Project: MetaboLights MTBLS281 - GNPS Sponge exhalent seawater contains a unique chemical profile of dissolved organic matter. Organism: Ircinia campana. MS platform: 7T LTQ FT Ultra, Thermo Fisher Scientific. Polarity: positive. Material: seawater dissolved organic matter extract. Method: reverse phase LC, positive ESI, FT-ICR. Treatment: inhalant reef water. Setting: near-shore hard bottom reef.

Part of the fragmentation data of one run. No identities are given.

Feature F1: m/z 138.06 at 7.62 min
120.977 = 41
119.878 = 100
109.853 = 64
108.917 = 1
96.996 = 14
95.915 = 100
95.060 = 8
81.922 = 7

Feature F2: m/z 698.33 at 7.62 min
689.064 = 18
683.008 = 5
680.993 = 14
680.067 = 100
670.053 = 5
668.180 = 7
663.173 = 4
662.256 = 11
658.381 = 4
655.238 = 9
654.200 = 19
651.974 = 7
644.266 = 9
636.094 = 8
624.594 = 4
618.205 = 6
608.963 = 3
598.042 = 3
563.692 = 4
442.289 = 3
435.849 = 4
373.915 = 4

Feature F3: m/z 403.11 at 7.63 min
394.027 = 4
386.188 = 22
385.138 = 100
384.184 = 30
375.174 = 5
374.196 = 5
373.140 = 15
372.182 = 5
367.977 = 5
367.088 = 14
359.321 = 13
358.153 = 10
357.169 = 14
356.176 = 4
343.347 = 5
342.202 = 5
341.202 = 6
340.026 = 4
339.040 = 5
329.140 = 3
312.140 = 5
287.202 = 4

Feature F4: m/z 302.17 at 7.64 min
292.911 = 4
285.076 = 13
284.138 = 100
283.098 = 7
274.060 = 9
272.190 = 6
270.312 = 4
266.132 = 9
260.017 = 6
259.091 = 4
258.102 = 23
257.041 = 10
256.042 = 13
243.961 = 5
243.162 = 4
242.091 = 10
240.151 = 7
238.107 = 4
234.032 = 11
228.175 = 7
214.023 = 3
180.143 = 4

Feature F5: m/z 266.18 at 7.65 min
249.059 = 7
248.117 = 98
238.049 = 6
236.183 = 4
234.031 = 5
230.111 = 6
224.218 = 2
222.075 = 15
221.026 = 2
220.063 = 24
210.140 = 2
207.996 = 2
206.973 = 2
206.024 = 11
205.197 = 2
204.155 = 7
192.079 = 3
182.011 = 2
180.063 = 2
178.110 = 100
147.959 = 15
105.055 = 2

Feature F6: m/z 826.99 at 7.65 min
810.545 = 7
809.247 = 67
808.182 = 100
792.044 = 6
790.978 = 15
786.523 = 12
783.276 = 13
782.294 = 25
777.721 = 8
772.406 = 13
765.138 = 8
764.070 = 18
754.235 = 6
738.377 = 8
706.242 = 6
654.317 = 7
651.330 = 6
648.251 = 12
584.639 = 6
580.420 = 14
569.429 = 8
525.358 = 6

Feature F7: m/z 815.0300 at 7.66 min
805.777 = 23
797.215 = 84
796.256 = 100
785.236 = 10
784.414 = 17
778.854 = 14
777.832 = 8
770.491 = 28
767.164 = 9
760.445 = 11
754.432 = 10
752.093 = 14
738.071 = 10
731.079 = 8
714.448 = 10
679.018 = 11
635.046 = 11
616.911 = 8
569.232 = 8
481.821 = 8
322.153 = 8
314.124 = 12

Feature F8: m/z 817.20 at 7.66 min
808.068 = 34
799.056 = 100
798.352 = 33
795.334 = 23
790.135 = 27
782.249 = 10
781.301 = 11
780.575 = 46
773.172 = 57
771.313 = 8
763.165 = 12
755.577 = 11
754.856 = 10
737.214 = 44
689.220 = 9
683.483 = 9
667.854 = 15
601.213 = 11
578.775 = 13
504.179 = 9
473.086 = 14
426.918 = 10

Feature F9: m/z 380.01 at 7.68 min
363.044 = 3
361.992 = 100
361.113 = 14
350.138 = 3
349.210 = 2
344.120 = 5
336.140 = 7
335.233 = 4
334.063 = 10
333.163 = 2
320.138 = 3
319.139 = 3
318.046 = 10
317.136 = 3
316.223 = 3
300.208 = 2
292.080 = 2
289.854 = 9
276.008 = 4
274.971 = 5
260.179 = 2
163.039 = 2

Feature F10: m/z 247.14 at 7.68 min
238.243 = 5
232.071 = 7
230.048 = 20
229.076 = 100
223.865 = 3
219.095 = 26
217.066 = 10
210.961 = 3
205.985 = 11
205.186 = 8
204.180 = 6
203.065 = 14
201.960 = 7
201.088 = 15
191.144 = 6
189.150 = 3
188.073 = 7
187.185 = 6
175.108 = 3
173.128 = 4
168.888 = 3
161.117 = 3

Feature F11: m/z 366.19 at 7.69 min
356.945 = 3
349.131 = 20
348.107 = 100
347.225 = 28
338.169 = 4
337.278 = 3
336.145 = 8
335.140 = 5
334.230 = 3
331.107 = 4
330.154 = 13
323.071 = 3
322.167 = 12
321.143 = 9
320.141 = 12
319.146 = 3
306.090 = 7
305.161 = 3
304.150 = 5
302.143 = 5
233.073 = 7
215.098 = 3

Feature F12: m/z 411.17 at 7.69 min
402.034 = 3
394.104 = 16
393.060 = 100
392.237 = 20
383.184 = 4
381.214 = 7
380.175 = 3
376.109 = 3
375.159 = 14
374.240 = 4
368.071 = 4
367.148 = 9
366.217 = 7
364.930 = 12
351.190 = 3
350.163 = 4
349.118 = 5
348.074 = 3
346.945 = 5
339.063 = 4
331.091 = 3
254.003 = 3

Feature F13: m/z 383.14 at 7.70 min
374.442 = 4
366.008 = 13
365.132 = 100
364.214 = 7
353.182 = 7
352.002 = 2
351.103 = 7
348.015 = 3
347.040 = 11
339.083 = 15
338.020 = 6
337.072 = 15
335.065 = 3
323.275 = 4
322.215 = 2
321.251 = 7
319.200 = 3
309.149 = 4
303.243 = 2
293.186 = 2
282.986 = 2
261.142 = 3

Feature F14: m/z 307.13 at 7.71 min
290.116 = 13
289.062 = 100
288.217 = 62
279.200 = 8
277.110 = 17
275.100 = 7
271.102 = 8
270.206 = 6
265.122 = 6
263.143 = 11
262.124 = 11
261.124 = 21
260.172 = 12
248.187 = 5
247.046 = 8
246.106 = 8
245.030 = 7
244.204 = 6
207.142 = 5
205.051 = 7
190.187 = 8
178.095 = 6

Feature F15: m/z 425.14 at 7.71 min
408.197 = 13
407.151 = 100
406.209 = 27
395.135 = 6
394.189 = 4
390.125 = 3
389.107 = 13
388.362 = 5
382.143 = 2
381.215 = 11
380.231 = 9
379.133 = 10
378.141 = 3
377.162 = 3
366.110 = 3
365.092 = 5
363.041 = 7
361.052 = 3
345.183 = 3
337.075 = 2
335.197 = 4
293.048 = 2

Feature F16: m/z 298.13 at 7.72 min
288.774 = 3
281.178 = 9
280.100 = 100
279.231 = 34
270.138 = 4
266.181 = 4
262.087 = 10
261.163 = 3
256.137 = 9
254.113 = 12
253.005 = 4
252.080 = 18
251.216 = 7
238.036 = 6
237.142 = 3
236.106 = 4
235.135 = 3
234.163 = 4
224.181 = 4
208.009 = 3
163.043 = 5
162.141 = 3

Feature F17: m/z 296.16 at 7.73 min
279.068 = 10
278.119 = 100
277.151 = 19
268.037 = 11
266.123 = 6
264.220 = 3
260.088 = 10
253.277 = 3
252.095 = 7
251.178 = 4
250.109 = 18
249.165 = 3
248.213 = 3
237.152 = 4
236.120 = 10
234.091 = 5
223.973 = 3
206.050 = 4
204.054 = 3
196.199 = 3
162.046 = 82
151.099 = 3

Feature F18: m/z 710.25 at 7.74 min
701.082 = 23
694.534 = 8
692.818 = 18
692.060 = 100
691.296 = 14
684.472 = 6
680.274 = 11
674.555 = 12
673.643 = 18
667.203 = 6
666.171 = 24
665.380 = 16
664.040 = 10
660.481 = 6
656.597 = 11
655.833 = 6
651.400 = 7
648.206 = 22
646.932 = 5
638.204 = 6
630.383 = 16
434.100 = 6

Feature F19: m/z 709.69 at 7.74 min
700.884 = 5
693.989 = 5
692.292 = 57
691.115 = 100
682.028 = 5
679.201 = 15
674.388 = 11
673.154 = 27
666.239 = 12
665.202 = 23
663.047 = 5
660.278 = 5
655.488 = 6
650.342 = 7
647.007 = 5
612.224 = 5
611.358 = 5
564.873 = 4
521.073 = 4
467.102 = 5
445.149 = 4
354.833 = 4

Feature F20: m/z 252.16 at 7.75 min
235.053 = 16
234.033 = 100
233.156 = 4
224.029 = 8
222.064 = 5
221.194 = 3
220.081 = 3
216.159 = 5
210.208 = 4
209.165 = 3
208.077 = 15
207.145 = 2
206.018 = 17
192.097 = 8
190.193 = 11
188.206 = 3
180.045 = 3
178.054 = 6
164.009 = 3
162.042 = 3
159.034 = 3
124.143 = 2

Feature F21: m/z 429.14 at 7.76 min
412.057 = 26
411.163 = 100
410.258 = 55
399.173 = 7
398.158 = 8
397.208 = 3
394.040 = 4
393.164 = 15
392.298 = 7
385.229 = 15
384.126 = 14
383.196 = 14
382.082 = 5
378.983 = 4
369.128 = 4
368.125 = 6
367.216 = 9
366.167 = 3
364.239 = 4
354.132 = 3
342.130 = 3
323.239 = 3

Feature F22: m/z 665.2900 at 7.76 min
656.190 = 4
649.811 = 4
648.233 = 23
647.064 = 100
646.145 = 7
642.660 = 4
635.232 = 5
634.444 = 6
629.573 = 6
629.022 = 7
622.045 = 3
621.227 = 14
620.340 = 3
618.590 = 4
617.079 = 6
610.949 = 5
604.090 = 7
603.242 = 10
602.388 = 3
600.205 = 3
575.105 = 3
488.986 = 3

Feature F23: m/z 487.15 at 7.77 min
478.275 = 5
477.663 = 5
470.189 = 20
469.090 = 100
468.248 = 68
458.367 = 4
457.094 = 7
456.164 = 10
451.995 = 4
451.047 = 17
450.237 = 8
444.200 = 4
443.205 = 12
442.256 = 8
441.059 = 11
440.194 = 10
427.211 = 4
425.208 = 6
424.156 = 7
423.098 = 5
407.075 = 3
406.143 = 4

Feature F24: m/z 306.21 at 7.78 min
296.687 = 4
289.127 = 14
288.095 = 100
287.160 = 11
278.118 = 7
277.227 = 3
276.178 = 7
274.222 = 4
271.186 = 4
270.164 = 6
263.211 = 4
262.108 = 12
261.153 = 9
260.127 = 19
245.990 = 9
244.224 = 7
243.015 = 4
242.078 = 7
233.147 = 3
232.044 = 13
220.032 = 5
215.073 = 4

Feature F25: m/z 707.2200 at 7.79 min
690.091 = 19
689.148 = 100
688.231 = 35
682.964 = 5
677.181 = 8
676.202 = 10
671.177 = 22
663.352 = 25
662.281 = 9
661.131 = 5
647.328 = 6
645.127 = 25
644.354 = 8
643.087 = 7
638.680 = 5
626.682 = 14
608.269 = 5
558.117 = 5
495.168 = 5
471.314 = 6
312.011 = 5
282.288 = 5

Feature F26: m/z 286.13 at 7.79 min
277.210 = 4
269.112 = 9
268.115 = 100
267.122 = 19
259.105 = 3
258.008 = 8
256.203 = 9
255.068 = 5
254.191 = 7
250.119 = 13
244.047 = 5
242.149 = 13
241.018 = 6
240.109 = 21
230.039 = 3
228.207 = 5
227.048 = 5
226.177 = 14
225.080 = 5
224.284 = 4
214.108 = 4
212.130 = 6

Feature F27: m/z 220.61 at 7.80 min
205.025 = 6
203.984 = 4
203.084 = 76
202.026 = 100
193.021 = 12
192.104 = 17
191.021 = 7
189.986 = 8
179.030 = 9
178.009 = 10
177.143 = 7
176.053 = 10
175.085 = 11
174.064 = 14
164.124 = 4
162.054 = 6
161.107 = 9
160.034 = 10
151.913 = 4
151.036 = 4
149.066 = 4
146.098 = 4

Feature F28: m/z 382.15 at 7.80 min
373.230 = 4
365.146 = 6
364.136 = 100
354.195 = 3
352.158 = 13
350.005 = 3
346.131 = 10
338.110 = 11
337.092 = 3
336.137 = 10
335.151 = 2
334.235 = 5
328.237 = 3
324.296 = 2
322.046 = 4
321.126 = 2
320.158 = 6
318.191 = 6
310.060 = 2
300.202 = 2
278.280 = 2
206.126 = 2

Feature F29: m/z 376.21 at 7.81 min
366.729 = 2
359.113 = 31
358.180 = 100
357.218 = 16
348.246 = 4
347.158 = 2
346.217 = 7
345.138 = 3
341.055 = 6
340.152 = 6
332.236 = 10
331.107 = 6
330.177 = 11
329.143 = 2
316.167 = 3
315.183 = 9
314.189 = 32
313.137 = 2
312.116 = 5
302.137 = 2
286.230 = 2
270.263 = 2

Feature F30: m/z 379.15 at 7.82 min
370.240 = 3
362.068 = 16
361.122 = 100
360.156 = 37
351.023 = 5
349.179 = 12
348.119 = 5
343.111 = 13
342.229 = 4
335.141 = 14
334.122 = 9
333.112 = 13
332.111 = 5
331.104 = 3
319.190 = 5
318.189 = 4
317.190 = 8
316.236 = 3
315.247 = 3
305.268 = 3
297.041 = 3
294.099 = 3

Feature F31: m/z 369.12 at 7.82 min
360.026 = 3
352.066 = 13
351.119 = 100
350.164 = 53
341.169 = 4
340.109 = 3
339.109 = 5
338.135 = 4
337.000 = 4
333.033 = 11
332.153 = 7
325.161 = 11
324.086 = 10
323.080 = 13
322.082 = 17
321.122 = 4
309.146 = 6
308.072 = 7
307.165 = 4
306.086 = 5
305.232 = 4
192.019 = 4

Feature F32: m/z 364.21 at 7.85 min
347.065 = 26
346.144 = 100
345.156 = 22
336.276 = 5
334.967 = 4
334.168 = 8
333.112 = 4
332.143 = 19
328.971 = 6
328.045 = 11
320.173 = 17
319.218 = 13
318.128 = 27
317.136 = 4
314.109 = 5
304.125 = 6
303.197 = 5
302.148 = 8
301.175 = 5
300.217 = 7
276.163 = 4
274.075 = 4

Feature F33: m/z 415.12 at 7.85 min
405.035 = 4
398.118 = 19
397.141 = 100
396.153 = 39
385.201 = 9
384.228 = 5
379.890 = 3
379.074 = 16
378.292 = 4
372.165 = 3
371.189 = 13
370.104 = 8
369.159 = 15
368.039 = 6
361.062 = 4
355.113 = 5
354.294 = 6
353.160 = 5
352.197 = 5
351.052 = 5
343.091 = 4
326.113 = 3

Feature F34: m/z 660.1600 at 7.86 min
650.738 = 5
643.160 = 32
642.100 = 100
641.366 = 41
630.382 = 8
629.367 = 6
628.461 = 5
625.382 = 8
624.722 = 6
624.125 = 22
623.284 = 8
616.269 = 21
615.378 = 10
614.266 = 7
612.833 = 5
606.485 = 8
599.268 = 6
598.303 = 11
597.495 = 9
595.676 = 5
580.411 = 5
570.225 = 5

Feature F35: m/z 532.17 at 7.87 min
523.033 = 5
515.072 = 28
514.066 = 100
513.232 = 21
504.194 = 3
502.228 = 7
501.207 = 3
496.996 = 11
496.180 = 18
489.307 = 4
488.398 = 7
487.576 = 13
486.111 = 4
485.269 = 5
478.896 = 5
472.103 = 4
471.287 = 3
470.239 = 6
468.981 = 3
458.150 = 3
450.200 = 2
433.978 = 3

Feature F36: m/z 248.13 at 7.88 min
239.277 = 5
230.977 = 11
230.085 = 100
229.095 = 4
220.137 = 9
218.253 = 8
217.121 = 3
206.094 = 7
204.095 = 34
203.072 = 7
202.141 = 22
201.070 = 3
198.093 = 6
191.988 = 4
190.179 = 8
189.089 = 3
188.088 = 9
187.144 = 4
186.087 = 3
184.142 = 3
175.969 = 4
148.031 = 3

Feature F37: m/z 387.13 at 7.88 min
370.163 = 15
369.084 = 100
368.280 = 3
360.100 = 3
359.195 = 7
357.214 = 6
355.134 = 3
351.098 = 11
343.177 = 14
342.104 = 6
341.163 = 13
339.196 = 4
333.203 = 3
328.201 = 3
327.148 = 3
326.085 = 3
325.139 = 7
323.179 = 4
307.205 = 5
305.076 = 2
259.138 = 2
255.129 = 2

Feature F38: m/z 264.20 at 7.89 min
247.130 = 10
246.116 = 100
236.171 = 9
234.128 = 7
232.062 = 4
222.154 = 6
220.057 = 12
219.138 = 3
218.122 = 16
208.156 = 4
206.006 = 3
204.037 = 10
202.146 = 3
201.028 = 3
194.090 = 6
192.070 = 3
191.062 = 3
189.944 = 6
178.126 = 7
176.082 = 4
170.032 = 7
164.111 = 5

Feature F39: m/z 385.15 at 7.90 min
376.200 = 4
375.695 = 2
368.078 = 11
367.075 = 100
357.127 = 7
355.209 = 7
353.295 = 3
349.042 = 13
342.211 = 2
341.129 = 10
340.089 = 2
339.159 = 12
338.136 = 2
325.223 = 4
323.104 = 3
321.234 = 4
313.198 = 3
311.123 = 3
305.147 = 2
295.263 = 2
281.049 = 3
269.089 = 2

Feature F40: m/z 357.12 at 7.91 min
340.054 = 16
339.131 = 100
338.168 = 45
329.021 = 7
327.050 = 13
326.129 = 5
325.027 = 6
321.080 = 15
320.105 = 8
314.056 = 3
313.064 = 12
312.097 = 9
311.169 = 19
310.163 = 9
309.188 = 3
298.021 = 3
297.048 = 6
296.047 = 6
295.056 = 8
294.148 = 3
293.131 = 4
277.190 = 4

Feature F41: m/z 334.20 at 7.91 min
324.811 = 4
316.916 = 29
316.151 = 100
306.170 = 7
304.137 = 10
299.170 = 5
298.179 = 10
292.152 = 3
291.053 = 3
290.149 = 17
289.157 = 6
288.147 = 35
277.957 = 3
274.146 = 11
272.267 = 5
270.097 = 5
262.283 = 3
260.170 = 4
246.075 = 4
244.103 = 3
234.186 = 4
205.092 = 6

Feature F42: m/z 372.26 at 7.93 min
355.087 = 11
354.116 = 40
353.251 = 5
344.216 = 1
342.185 = 2
341.341 = 1
337.007 = 3
336.131 = 5
329.100 = 1
328.192 = 6
327.126 = 100
326.116 = 6
313.092 = 1
312.053 = 2
311.204 = 1
310.042 = 3
309.086 = 2
308.078 = 1
282.123 = 1
221.099 = 1
133.038 = 1

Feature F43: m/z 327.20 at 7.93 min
318.168 = 3
310.015 = 12
309.069 = 100
308.182 = 9
299.123 = 5
297.197 = 4
291.048 = 14
283.241 = 20
282.064 = 6
281.115 = 26
267.051 = 4
265.119 = 6
263.049 = 8
253.065 = 3
247.132 = 2
245.087 = 4
239.128 = 14
238.023 = 3
220.991 = 16
195.081 = 3
177.009 = 22
132.938 = 60

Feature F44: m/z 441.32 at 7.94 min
424.129 = 41
423.030 = 100
422.250 = 3
413.140 = 2
412.108 = 4
411.180 = 7
406.151 = 10
404.983 = 16
398.137 = 5
397.109 = 13
396.165 = 7
395.046 = 11
382.205 = 2
381.012 = 5
380.192 = 3
379.201 = 6
378.300 = 2
377.102 = 3
362.330 = 3
361.130 = 3
349.182 = 3
341.133 = 3

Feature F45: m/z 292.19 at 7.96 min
275.034 = 15
274.061 = 100
273.022 = 5
264.145 = 7
262.130 = 8
261.245 = 5
260.194 = 6
256.252 = 7
250.116 = 5
248.164 = 14
247.069 = 6
246.136 = 25
234.157 = 7
232.139 = 7
230.193 = 5
218.049 = 8
193.005 = 8
175.074 = 8
171.146 = 5
147.053 = 16
118.952 = 10
99.890 = 12

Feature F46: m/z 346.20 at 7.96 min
329.116 = 29
328.125 = 100
327.196 = 13
318.209 = 4
316.219 = 7
315.230 = 5
310.998 = 4
310.092 = 14
302.184 = 23
301.009 = 7
300.162 = 22
298.100 = 5
287.039 = 5
286.118 = 6
284.111 = 5
282.211 = 5
272.154 = 4
260.099 = 4
258.123 = 5
248.187 = 27
234.155 = 9
164.101 = 5

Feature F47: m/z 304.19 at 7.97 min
287.121 = 17
286.073 = 100
276.188 = 6
274.024 = 5
268.991 = 6
268.067 = 8
263.102 = 3
262.107 = 4
260.085 = 12
259.124 = 4
258.066 = 48
246.125 = 3
245.153 = 3
244.093 = 7
242.169 = 5
240.060 = 3
233.980 = 3
230.134 = 7
216.066 = 8
204.219 = 3
203.161 = 6
150.078 = 3

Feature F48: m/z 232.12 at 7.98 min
223.060 = 8
217.076 = 6
216.087 = 3
215.079 = 21
214.086 = 100
204.124 = 11
202.093 = 56
201.035 = 3
200.107 = 6
196.045 = 3
189.994 = 4
189.044 = 3
188.169 = 4
186.068 = 9
184.109 = 3
175.993 = 2
174.024 = 3
172.114 = 3
143.074 = 4
132.945 = 3
101.987 = 50
84.029 = 9

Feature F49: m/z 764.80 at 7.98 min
755.140 = 6
748.251 = 7
747.188 = 35
746.191 = 100
735.176 = 6
734.120 = 6
728.102 = 30
720.963 = 13
720.151 = 14
717.981 = 4
711.195 = 4
710.479 = 7
705.224 = 8
703.245 = 5
702.130 = 7
701.172 = 4
685.126 = 9
661.087 = 5
654.319 = 5
626.913 = 6
369.264 = 5
350.410 = 5

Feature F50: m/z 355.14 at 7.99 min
355.145 = 5
338.146 = 15
337.106 = 100
336.231 = 46
327.126 = 4
326.143 = 4
325.120 = 4
324.152 = 5
323.210 = 4
319.047 = 14
318.117 = 6
312.141 = 3
311.153 = 9
310.118 = 8
309.099 = 13
308.181 = 6
295.095 = 4
294.198 = 7
293.042 = 5
292.206 = 4
291.010 = 3
280.980 = 3

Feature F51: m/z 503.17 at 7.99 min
494.158 = 13
486.151 = 29
485.157 = 100
484.559 = 33
474.972 = 3
473.217 = 13
470.768 = 5
467.975 = 8
467.116 = 21
460.246 = 4
459.164 = 16
458.142 = 5
457.247 = 9
456.667 = 5
444.199 = 3
443.124 = 4
441.106 = 7
440.180 = 3
438.969 = 7
423.226 = 4
416.327 = 3
397.134 = 5

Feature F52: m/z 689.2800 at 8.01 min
679.799 = 5
672.268 = 16
671.115 = 100
670.236 = 24
660.494 = 3
659.191 = 13
653.189 = 8
646.318 = 4
645.305 = 20
644.051 = 8
643.229 = 5
627.246 = 11
626.353 = 11
612.977 = 6
609.041 = 3
599.312 = 3
598.410 = 4
584.380 = 5
546.518 = 4
531.429 = 4
474.139 = 3
379.344 = 3

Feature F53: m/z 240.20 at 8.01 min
230.940 = 1
223.061 = 3
222.056 = 18
212.188 = 2
210.064 = 1
208.039 = 3
198.150 = 2
195.998 = 2
195.084 = 1
194.026 = 3
180.035 = 3
166.041 = 100
151.881 = 1

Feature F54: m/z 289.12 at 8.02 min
271.975 = 2
271.105 = 100
270.160 = 9
262.119 = 1
261.059 = 3
260.081 = 2
259.135 = 3
253.043 = 22
247.066 = 2
245.110 = 8
244.132 = 2
243.224 = 4
242.101 = 1
233.188 = 1
230.207 = 2
229.208 = 2
228.164 = 4
227.212 = 2
217.142 = 1
204.248 = 1
203.010 = 1

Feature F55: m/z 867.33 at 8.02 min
858.228 = 5
857.668 = 5
849.207 = 100
848.363 = 11
837.329 = 8
831.146 = 28
823.234 = 15
822.243 = 6
817.682 = 5
806.549 = 5
805.496 = 11
802.632 = 6
785.203 = 5
769.182 = 5
751.340 = 7
699.959 = 6
633.442 = 9
620.465 = 6
601.820 = 7
578.073 = 5
541.402 = 6
441.338 = 5

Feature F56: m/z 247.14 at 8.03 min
237.779 = 3
232.915 = 1
232.079 = 13
231.006 = 1
230.114 = 7
229.137 = 100
228.093 = 4
219.077 = 5
217.123 = 2
215.187 = 2
211.039 = 1
206.137 = 2
204.982 = 4
204.234 = 2
203.221 = 12
202.210 = 3
201.050 = 5
188.212 = 2
187.170 = 2
176.999 = 2
173.096 = 1
104.041 = 1

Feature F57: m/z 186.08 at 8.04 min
169.176 = 3
167.953 = 100
158.067 = 8
156.037 = 5
154.177 = 7
150.132 = 1
144.036 = 22
141.886 = 11
140.026 = 34
137.983 = 5
128.115 = 3
127.086 = 3
126.022 = 22
113.880 = 4
99.934 = 5
87.948 = 2
84.943 = 2
59.994 = 2

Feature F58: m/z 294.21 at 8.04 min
294.211 = 23
277.135 = 7
276.100 = 100
275.227 = 7
266.153 = 4
264.122 = 3
262.089 = 4
258.164 = 5
252.150 = 3
251.070 = 2
250.118 = 32
249.128 = 4
248.129 = 16
235.177 = 4
234.170 = 10
232.076 = 5
222.267 = 4
220.111 = 3
208.171 = 3
192.120 = 2
165.156 = 2
161.960 = 7

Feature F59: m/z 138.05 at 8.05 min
120.864 = 9
119.937 = 81
119.042 = 1
111.072 = 3
110.032 = 61
109.009 = 9
96.919 = 30
95.995 = 100
94.883 = 7
91.860 = 3
82.029 = 7
79.972 = 2
68.912 = 8

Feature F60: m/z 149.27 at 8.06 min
133.167 = 7
131.051 = 100
120.994 = 80
119.844 = 6
110.917 = 2
108.025 = 14
106.962 = 18
105.942 = 3
94.029 = 2
91.046 = 4
88.000 = 2
83.112 = 3
80.872 = 4
73.945 = 3
73.068 = 4
